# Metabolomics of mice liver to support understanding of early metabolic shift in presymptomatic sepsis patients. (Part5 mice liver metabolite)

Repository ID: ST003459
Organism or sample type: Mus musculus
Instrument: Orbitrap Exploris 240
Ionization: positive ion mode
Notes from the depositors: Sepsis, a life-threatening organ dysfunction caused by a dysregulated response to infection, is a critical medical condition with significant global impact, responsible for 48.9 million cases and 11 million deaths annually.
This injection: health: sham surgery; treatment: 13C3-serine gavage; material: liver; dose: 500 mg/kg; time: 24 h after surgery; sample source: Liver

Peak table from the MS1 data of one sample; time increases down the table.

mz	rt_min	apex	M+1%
246.145	3.48	3.1e5	10
281.899	3.49	9.7e4	-
201.087	3.51	1.7e5	9
72.081	3.53	1.6e5	-
175.108	3.54	4.5e5	9
205.118	3.54	1.5e5	12
107.070	3.55	1.7e5	-
89.060	3.55	1.3e5	-
118.086	3.58	8.7e5	-
221.113	3.59	9.4e4	-
136.062	3.67	2.1e5	-
264.873	3.69	3.3e5	-
176.972	3.69	2.3e5	-
177.956	3.69	1.6e5	-
263.889	3.71	2.6e5	-
484.828	3.71	1.2e5	-
79.956	3.71	1.2e5	-
282.883	3.73	1.3e5	-
246.145	3.77	5.2e5	11
116.107	3.83	5.9e5	7
232.027	3.83	2.9e5	7
69.070	3.83	1.9e5	-
118.086	3.88	9.0e5	-
218.139	3.89	1.3e5	11
88.076	3.93	2.3e5	-
232.129	3.93	1.0e5	-
118.086	3.96	9.7e5	-
236.096	3.98	1.5e5	21
134.961	3.98	1.0e5	-
242.089	4.01	3.7e5	8
189.123	4.03	4.6e5	10
191.103	4.03	1.4e5	10
118.086	4.04	1.0e6	-
95.153	4.04	6.9e5	5
140.152	4.05	1.4e5	-
260.172	4.06	6.9e5	12
118.086	4.08	1.1e6	-
150.055	4.10	7.6e5	9
168.066	4.10	6.9e5	9
69.045	4.12	4.6e5	-
162.956	4.14	2.2e5	-
252.144	4.14	9.6e4	-
73.969	4.15	2.8e5	-
163.940	4.15	9.0e4	-
384.188	4.16	1.3e5	14
345.224	4.17	3.0e5	15
232.027	4.18	8.6e5	8
447.202	4.18	4.5e5	-
317.116	4.18	3.3e5	15
448.210	4.18	3.1e5	16
73.969	4.18	2.9e5	-
317.182	4.18	2.2e5	14
578.297	4.18	2.2e5	32
763.311	4.18	2.0e5	50
363.121	4.18	1.9e5	-
502.130	4.18	1.6e5	51
277.024	4.18	1.3e5	12
678.222	4.18	1.1e5	38
154.084	4.18	9.7e4	-
475.169	4.18	8.7e4	-
362.113	4.19	1.4e5	-
132.095	4.19	1.1e5	-
221.096	4.21	1.3e5	-
367.143	4.22	2.0e5	-
119.959	4.22	1.4e5	-
237.090	4.22	1.1e5	-
143.081	4.23	1.8e5	-
148.977	4.23	1.7e5	-
265.112	4.23	8.8e4	-
219.134	4.24	7.6e5	14
74.096	4.24	4.1e5	-
132.958	4.24	2.8e5	-
88.076	4.24	2.5e5	-
90.055	4.24	2.1e5	-
269.161	4.24	1.4e5	-
215.994	4.24	1.3e5	-
254.139	4.24	1.1e5	-
268.141	4.25	2.3e5	12
132.066	4.26	2.5e5	-
236.971	4.26	1.8e5	-
119.959	4.26	1.6e5	-
114.055	4.26	1.4e5	-
295.066	4.27	9.8e5	10
90.055	4.27	5.1e5	-
175.002	4.27	3.9e5	-
118.966	4.27	1.9e5	-
225.126	4.29	9.1e4	-
232.129	4.30	7.2e5	14
335.006	4.30	5.4e5	-
337.004	4.30	2.3e5	15
441.155	4.30	9.1e4	-
227.066	4.30	8.8e4	-
259.171	4.31	1.4e5	-
118.086	4.32	1.0e6	-
215.994	4.32	1.4e5	-
181.026	4.33	1.4e5	-
114.091	4.34	2.7e5	-
319.140	4.34	1.2e5	-
167.091	4.36	6.6e5	-
146.118	4.36	4.1e5	8
